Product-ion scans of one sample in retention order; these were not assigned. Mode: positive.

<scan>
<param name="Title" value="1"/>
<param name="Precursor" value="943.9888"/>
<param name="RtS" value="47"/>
<mz>943.9928 391.9557 644.4388 362.9255 929.6144 930.1485 940.9786 939.5933 640.8111 509.0317 614.7659 522.7698</mz>
<intensity>100 26 26 19 15 15 14 13 10 7 7 3</intensity>
</scan>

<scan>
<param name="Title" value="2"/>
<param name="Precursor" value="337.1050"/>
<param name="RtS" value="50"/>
<mz>164.0179 224.0272 151.1483 244.9480 249.1305 277.7947 243.2378 141.9241 120.0786 292.2184</mz>
<intensity>100 96 85 67 65 65 63 57 54 41</intensity>
</scan>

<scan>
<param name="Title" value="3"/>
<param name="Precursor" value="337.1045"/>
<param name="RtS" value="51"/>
<mz>337.1038 296.1441 166.0865 142.9907 319.2879 155.1755 222.1899 321.3076 285.2347 335.2001 233.2357 80.0989 225.9019 293.1854 227.1961 313.7323 214.9137</mz>
<intensity>100 19 18 17 16 15 15 15 14 14 13 12 11 11 9 9 5</intensity>
</scan>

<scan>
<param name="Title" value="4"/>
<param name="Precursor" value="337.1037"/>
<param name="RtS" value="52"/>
<mz>337.1053 114.1025 157.9723 303.7447 282.9436 223.0125 219.2036 124.0099 167.0909 244.8920 276.2344 294.0790 312.0354 157.0855 335.2337 225.1697 271.2489 273.0054</mz>
<intensity>100 15 13 13 12 12 11 11 11 11 10 10 10 10 10 9 9 9</intensity>
</scan>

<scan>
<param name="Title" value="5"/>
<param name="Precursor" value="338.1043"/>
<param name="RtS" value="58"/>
<mz>338.1079 209.0775 321.3292 146.8483 313.1511 327.0810 335.3213 336.2206 291.1342 265.9225 297.1247 295.1484 299.1730 303.2213 293.1038 160.1059 278.8441 294.1747</mz>
<intensity>100 39 36 35 35 34 33 33 30 29 29 28 28 28 27 27 27 25</intensity>
</scan>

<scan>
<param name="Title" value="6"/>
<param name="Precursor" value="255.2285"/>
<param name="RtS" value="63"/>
<mz>213.1784 127.1503 213.1406 219.2001 95.0841 199.1627 229.9164 121.1037 253.1522 149.1267 237.2229 92.0539 142.9552 253.1111 238.2199 197.2154 239.1516 248.0199</mz>
<intensity>100 91 83 78 77 77 69 59 58 56 50 48 48 38 25 23 20 9</intensity>
</scan>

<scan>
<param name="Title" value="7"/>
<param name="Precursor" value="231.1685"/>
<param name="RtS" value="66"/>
<mz>213.1899 195.1384 229.2103 211.0621 143.9635 144.9682 229.1052 189.9245 193.1196 229.1594 117.8902</mz>
<intensity>100 95 93 86 79 74 74 69 52 38 14</intensity>
</scan>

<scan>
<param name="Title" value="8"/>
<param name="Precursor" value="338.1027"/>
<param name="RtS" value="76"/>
<mz>303.1899 257.2536 286.0623 336.2219 150.0589 323.2263 255.2432 278.2426 283.8716 245.0571 316.1093 257.8445 113.0377 200.1919 336.2876 330.9075</mz>
<intensity>100 92 83 83 75 75 70 70 70 68 58 56 53 51 46 32</intensity>
</scan>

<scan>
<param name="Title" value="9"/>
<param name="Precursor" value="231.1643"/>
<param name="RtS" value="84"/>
<mz>229.2350 101.0577 176.9762 212.9838 229.2079 140.9137</mz>
<intensity>100 98 89 82 39 14</intensity>
</scan>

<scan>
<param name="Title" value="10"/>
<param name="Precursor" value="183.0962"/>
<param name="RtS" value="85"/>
<mz>141.9582 113.9596 137.0927 156.1019 148.9518 121.0381 114.9163 99.0469 107.0463 125.0539 159.9652 177.9785 97.9684 118.9424 123.0433 146.9328 161.9675 141.9836</mz>
<intensity>100 50 37 36 34 33 32 31 30 30 27 23 22 21 21 21 20 19</intensity>
</scan>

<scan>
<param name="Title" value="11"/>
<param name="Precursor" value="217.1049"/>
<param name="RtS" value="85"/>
<mz>217.1056 191.0537 130.9966 200.1387 181.1576 152.9450 162.9314</mz>
<intensity>100 27 24 24 19 18 16</intensity>
</scan>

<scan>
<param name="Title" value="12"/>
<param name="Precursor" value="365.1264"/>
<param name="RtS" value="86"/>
<mz>213.2598 283.1341 243.0952 250.7890 284.9527 167.1091 276.2247 254.1095 208.0313 363.1487 303.1659 326.8112 198.8904 269.0377 241.0020 348.3215 316.8461 345.2600</mz>
<intensity>100 93 82 80 78 77 77 75 73 70 65 63 58 57 50 48 47 45</intensity>
</scan>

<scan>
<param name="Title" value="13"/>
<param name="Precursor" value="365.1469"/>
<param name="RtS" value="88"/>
<mz>293.1993 306.0839 362.3754 104.9846 341.2369 323.2516 123.9700 152.9498 287.0767 197.0924 283.1346 157.0881 308.1418 297.1968</mz>
<intensity>100 90 81 77 77 75 69 69 65 60 58 35 23 21</intensity>
</scan>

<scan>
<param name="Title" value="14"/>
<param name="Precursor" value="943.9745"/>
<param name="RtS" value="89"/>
<mz>943.9864 291.9431 144.0615 631.4080 739.1880 195.0829 722.3745 244.0519 444.1155 561.1513 930.3474 490.9892 930.1046 528.1298 681.8546 734.6981 939.9212 347.2896</mz>
<intensity>100 20 18 18 17 16 16 14 12 12 12 11 11 11 10 10 10 10</intensity>
</scan>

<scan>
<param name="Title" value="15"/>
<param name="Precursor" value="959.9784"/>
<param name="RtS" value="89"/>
<mz>959.9683 697.7298 875.6111 737.3764 857.9618 801.5212 777.0196 892.4350 940.9894 675.9944 708.0881 729.4476 772.2391 787.4346 849.0305 957.9527 535.8051 917.7570</mz>
<intensity>100 34 34 32 27 25 25 23 23 22 22 22 21 21 21 21 21 20</intensity>
</scan>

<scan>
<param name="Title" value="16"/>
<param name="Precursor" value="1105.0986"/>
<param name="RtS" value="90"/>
<mz>183.0993 186.0822 944.0276 181.0798 451.0633 175.0248 444.0400 146.1184 184.1028 563.0530 793.9716 943.9651 793.0969 1044.4698 945.9963 1023.1281 1010.9666 1046.7161</mz>
<intensity>100 47 41 38 37 35 35 34 28 25 25 24 23 21 20 18 16 14</intensity>
</scan>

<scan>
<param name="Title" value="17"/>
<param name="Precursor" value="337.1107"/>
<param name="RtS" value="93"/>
<mz>337.1060 335.2242 123.0169 94.8572 169.0185 161.0948 277.0591 151.0115 314.1348 244.1609 138.8633 314.1806 195.0914 255.0020 288.9008 112.9935 304.3108 324.0002</mz>
<intensity>100 18 13 13 12 11 11 11 11 11 10 10 9 9 9 9 9 9</intensity>
</scan>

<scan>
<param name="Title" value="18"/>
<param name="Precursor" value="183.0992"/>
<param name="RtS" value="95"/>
<mz>159.9674 183.0981 141.9599 97.9742 166.1045 142.9574 143.9993 94.9444 143.9611 121.0708 181.0773 165.1056 157.0058 172.8985 130.9441</mz>
<intensity>100 60 45 42 42 36 35 34 33 31 31 30 29 26 25</intensity>
</scan>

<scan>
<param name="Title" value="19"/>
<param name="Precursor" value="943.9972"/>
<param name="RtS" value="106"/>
<mz>943.9960 662.6475 365.1805 904.1443 318.9751 136.9279 122.1023 736.5008 705.8492 756.8571 817.6207 792.1888 133.0615 634.9836 433.9150 845.8145 809.6216 941.5080</mz>
<intensity>100 20 18 17 16 15 15 15 14 14 13 12 12 12 11 11 10 10</intensity>
</scan>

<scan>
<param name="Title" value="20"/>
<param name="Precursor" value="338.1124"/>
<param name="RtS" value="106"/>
<mz>319.0854 257.2409 338.1092 130.0573 105.0356 192.0093 317.1258</mz>
<intensity>100 71 60 52 48 12 12</intensity>
</scan>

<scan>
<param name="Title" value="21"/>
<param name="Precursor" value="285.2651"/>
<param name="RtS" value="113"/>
<mz>270.0963 141.0884 183.1049 235.8664 281.2121 257.2505 283.2685 167.0550 267.1507 283.1277 270.2861 232.2308 157.0806 218.9621 223.0929 243.2317 75.9815 185.1493</mz>
<intensity>100 96 86 79 74 72 72 67 67 67 63 61 60 60 58 53 21 14</intensity>
</scan>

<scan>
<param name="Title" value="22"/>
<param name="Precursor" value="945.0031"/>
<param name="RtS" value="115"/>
<mz>940.6288 765.8693 673.9517 343.8817 595.9803 567.1170 918.5889 505.1404 444.2496 517.0371 825.0074 944.9979 492.2158 726.8748</mz>
<intensity>100 90 88 74 74 72 64 58 52 52 52 44 42 20</intensity>
</scan>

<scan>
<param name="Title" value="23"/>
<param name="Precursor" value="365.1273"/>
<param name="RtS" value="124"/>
<mz>233.0779 202.8706 95.8639 121.8539 289.0833 144.0113 363.3725 337.1644 316.0812 363.1449 257.1357 211.0651 349.8647 240.9494</mz>
<intensity>100 92 90 86 86 84 80 76 74 62 58 50 22 12</intensity>
</scan>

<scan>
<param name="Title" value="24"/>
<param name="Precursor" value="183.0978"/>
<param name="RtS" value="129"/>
<mz>183.1009 141.9583 159.9663 123.0453 159.9924 161.9545 97.9764 180.0152 113.9619 165.0873 98.9616 155.0689 80.9437 160.9682</mz>
<intensity>100 70 50 44 36 36 34 32 31 31 29 28 27 27</intensity>
</scan>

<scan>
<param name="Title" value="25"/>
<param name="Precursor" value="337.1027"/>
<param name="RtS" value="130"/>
<mz>337.1041 264.3051 299.2381 334.6580 335.1825 273.1039 278.0932 204.9138 295.0182 313.1543 150.1198 335.2116 194.7770 199.0333</mz>
<intensity>100 29 28 27 26 25 25 22 20 20 18 17 14 12</intensity>
</scan>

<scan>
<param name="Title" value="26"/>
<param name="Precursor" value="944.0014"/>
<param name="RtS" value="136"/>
<mz>943.9896 936.8656 798.4410 780.1065 587.0633 529.3740 467.8066 634.5419 364.4428 804.7241 448.8969 942.3076 331.2043 701.7725 570.1018 628.3602 740.0479</mz>
<intensity>100 22 22 21 20 18 18 17 17 16 15 15 14 14 13 10 3</intensity>
</scan>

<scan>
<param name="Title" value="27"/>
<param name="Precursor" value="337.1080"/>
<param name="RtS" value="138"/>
<mz>337.1053 205.0023 335.2083 167.1450 295.1895 293.2094 285.1610 225.0175 305.0192 313.7501 334.2070 227.0193</mz>
<intensity>100 13 11 11 9 9 8 8 8 7 7 6</intensity>
</scan>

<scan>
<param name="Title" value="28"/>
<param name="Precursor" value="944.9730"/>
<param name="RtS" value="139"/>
<mz>761.0519 611.2809 786.5411 457.1324 733.1343 499.8536 782.5886 616.4044 854.0368 791.5225 725.4911 934.2609 609.2650 881.5576</mz>
<intensity>100 95 95 93 88 86 81 79 79 62 57 31 21 14</intensity>
</scan>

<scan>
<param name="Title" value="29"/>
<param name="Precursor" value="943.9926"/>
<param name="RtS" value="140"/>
<mz>943.9943 157.0657 776.3766 376.4370 641.4756 921.9951 391.2306 472.7711 470.8213 690.6455 630.4785 643.6906 805.2506 872.6163 874.7283 740.5148 541.1120 820.2016</mz>
<intensity>100 13 10 9 9 9 8 8 8 8 8 8 8 7 7 7 6 6</intensity>
</scan>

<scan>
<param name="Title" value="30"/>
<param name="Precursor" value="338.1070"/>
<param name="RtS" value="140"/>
<mz>338.1065 303.2388 336.2375 239.2441 220.9016 125.0583 211.0768 210.1987 259.0992 138.9688 314.2229 319.2812 314.1347 279.1435</mz>
<intensity>100 57 54 49 48 47 43 42 42 35 35 31 28 13</intensity>
</scan>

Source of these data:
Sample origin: Homo sapiens
Instrument: maXis
Sample: clinical group: healthy; extract: ethanol-water (1:1); method: electrospray ionization (positive), C18 reverse phase, maXis Impact; material: skin swab
Title: 3D molecular analysis of skin surface -man -Woman. MS/MS Data
